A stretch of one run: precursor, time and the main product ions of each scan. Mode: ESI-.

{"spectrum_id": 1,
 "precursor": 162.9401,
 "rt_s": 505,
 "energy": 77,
 "mz_values": [45.9936, 61.9885, 118.9932],
 "intensity_values": [59, 1000, 53]}

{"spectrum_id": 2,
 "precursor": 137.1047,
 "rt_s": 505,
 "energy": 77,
 "mz_values": [42.9967, 94.9808, 137.1049],
 "intensity_values": [50, 88, 1000]}

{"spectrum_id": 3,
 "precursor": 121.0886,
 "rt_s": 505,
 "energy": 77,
 "mz_values": [79.2329, 121.0889],
 "intensity_values": [70, 1000]}

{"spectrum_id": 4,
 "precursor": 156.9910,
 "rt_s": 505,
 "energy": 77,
 "mz_values": [59.0139],
 "intensity_values": [1000]}

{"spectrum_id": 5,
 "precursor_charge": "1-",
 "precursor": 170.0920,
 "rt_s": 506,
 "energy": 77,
 "mz_values": [46.9440, 72.0092, 104.8632, 153.0658, 170.0915],
 "intensity_values": [274, 812, 292, 1000, 646]}

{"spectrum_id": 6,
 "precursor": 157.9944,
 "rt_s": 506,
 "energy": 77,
 "mz_values": [57.9759, 59.0139, 60.0174],
 "intensity_values": [597, 1000, 971]}

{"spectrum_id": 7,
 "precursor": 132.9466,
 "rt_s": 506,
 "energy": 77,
 "mz_values": [45.3677, 55.9302, 58.6331, 59.8008, 59.8646, 67.6257, 74.4791],
 "intensity_values": [970, 955, 897, 894, 903, 861, 1000]}

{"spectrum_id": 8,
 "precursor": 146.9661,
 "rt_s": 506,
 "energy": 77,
 "mz_values": [45.9935, 61.9885],
 "intensity_values": [44, 1000]}

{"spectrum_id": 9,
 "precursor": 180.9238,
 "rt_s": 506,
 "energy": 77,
 "mz_values": [48.5260, 64.6067, 83.0253, 84.9948, 87.4956, 122.6323, 180.9246],
 "intensity_values": [224, 235, 1000, 232, 226, 251, 258]}

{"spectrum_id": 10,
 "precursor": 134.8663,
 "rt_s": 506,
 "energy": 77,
 "mz_values": [41.0120, 43.9210, 134.8657],
 "intensity_values": [20, 24, 1000]}

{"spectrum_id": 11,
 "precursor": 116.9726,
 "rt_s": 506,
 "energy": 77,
 "mz_values": [45.0229, 73.0295, 77.9277, 99.9259],
 "intensity_values": [98, 1000, 88, 142]}

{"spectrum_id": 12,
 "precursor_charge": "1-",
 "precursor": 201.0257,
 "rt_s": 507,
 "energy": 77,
 "mz_values": [59.0139, 157.0357, 201.0257],
 "intensity_values": [1000, 66, 88]}

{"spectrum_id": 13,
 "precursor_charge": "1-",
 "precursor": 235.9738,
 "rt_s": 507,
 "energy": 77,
 "mz_values": [50.4540, 51.2353, 59.0140, 65.3234, 86.7830, 102.0595],
 "intensity_values": [96, 109, 1000, 104, 92, 92]}

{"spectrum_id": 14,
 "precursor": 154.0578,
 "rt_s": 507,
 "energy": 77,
 "mz_values": [47.9995, 77.8666],
 "intensity_values": [1000, 181]}

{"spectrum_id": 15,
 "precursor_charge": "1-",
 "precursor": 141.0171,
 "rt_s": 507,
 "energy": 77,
 "mz_values": [59.0139],
 "intensity_values": [1000]}

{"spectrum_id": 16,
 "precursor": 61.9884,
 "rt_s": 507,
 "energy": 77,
 "mz_values": [45.9935, 61.9885],
 "intensity_values": [90, 1000]}

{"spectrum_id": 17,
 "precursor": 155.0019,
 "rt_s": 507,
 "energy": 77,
 "mz_values": [41.0707, 43.6558, 45.2140, 46.2543, 102.8646],
 "intensity_values": [739, 990, 799, 1000, 933]}

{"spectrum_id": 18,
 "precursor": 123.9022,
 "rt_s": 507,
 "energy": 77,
 "mz_values": [41.3000, 62.6687, 85.4629, 94.9623, 100.7153, 123.9022],
 "intensity_values": [51, 62, 60, 73, 69, 1000]}

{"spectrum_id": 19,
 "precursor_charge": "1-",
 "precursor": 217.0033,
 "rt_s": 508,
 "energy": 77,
 "mz_values": [59.0139, 174.9926, 180.0417, 217.0038],
 "intensity_values": [1000, 335, 21, 154]}

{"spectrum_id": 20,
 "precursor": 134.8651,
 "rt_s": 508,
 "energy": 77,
 "mz_values": [134.8656, 135.0326, 135.0447],
 "intensity_values": [1000, 24, 22]}

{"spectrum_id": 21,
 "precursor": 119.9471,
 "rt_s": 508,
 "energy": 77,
 "mz_values": [45.9836, 61.9885, 71.9251],
 "intensity_values": [91, 1000, 88]}

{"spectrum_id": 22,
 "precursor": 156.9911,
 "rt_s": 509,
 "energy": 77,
 "mz_values": [59.0139],
 "intensity_values": [1000]}

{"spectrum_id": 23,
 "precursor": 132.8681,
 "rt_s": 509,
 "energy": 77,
 "mz_values": [68.0672, 90.7933, 132.8681],
 "intensity_values": [19, 20, 1000]}

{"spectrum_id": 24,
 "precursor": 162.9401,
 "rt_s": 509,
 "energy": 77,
 "mz_values": [54.5913, 61.9885, 88.0331],
 "intensity_values": [68, 1000, 74]}

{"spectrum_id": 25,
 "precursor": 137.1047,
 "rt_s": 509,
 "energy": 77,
 "mz_values": [47.8431, 57.8233, 60.4721, 89.7664, 137.1047],
 "intensity_values": [62, 58, 57, 60, 1000]}

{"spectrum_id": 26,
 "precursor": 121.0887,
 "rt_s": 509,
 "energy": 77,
 "mz_values": [41.5857, 72.4188, 75.6354, 83.4736, 85.1970, 104.6332, 121.0888],
 "intensity_values": [79, 72, 70, 72, 74, 85, 1000]}

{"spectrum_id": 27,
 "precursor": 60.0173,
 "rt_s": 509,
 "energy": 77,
 "mz_values": [60.0173],
 "intensity_values": [1000]}

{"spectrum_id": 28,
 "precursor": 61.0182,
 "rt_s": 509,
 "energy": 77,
 "mz_values": [61.0182],
 "intensity_values": [1000]}

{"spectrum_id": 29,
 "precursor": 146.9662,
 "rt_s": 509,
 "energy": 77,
 "mz_values": [45.9936, 61.9885],
 "intensity_values": [28, 1000]}

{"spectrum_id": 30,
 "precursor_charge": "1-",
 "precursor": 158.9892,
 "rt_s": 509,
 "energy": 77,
 "mz_values": [57.9579, 59.0140, 87.0463, 97.0723, 97.8681, 99.9256, 109.9229, 114.9202, 114.9492, 116.9296],
 "intensity_values": [98, 1000, 114, 116, 106, 183, 117, 132, 126, 186]}

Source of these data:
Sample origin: Escherichia coli
Instrument: Thermo Orbitrap Exploris 240
Material: bacterial cell pellet
Time: 2 h
Treatment: untreated growth control
Strain: clinical isolate
Dataset: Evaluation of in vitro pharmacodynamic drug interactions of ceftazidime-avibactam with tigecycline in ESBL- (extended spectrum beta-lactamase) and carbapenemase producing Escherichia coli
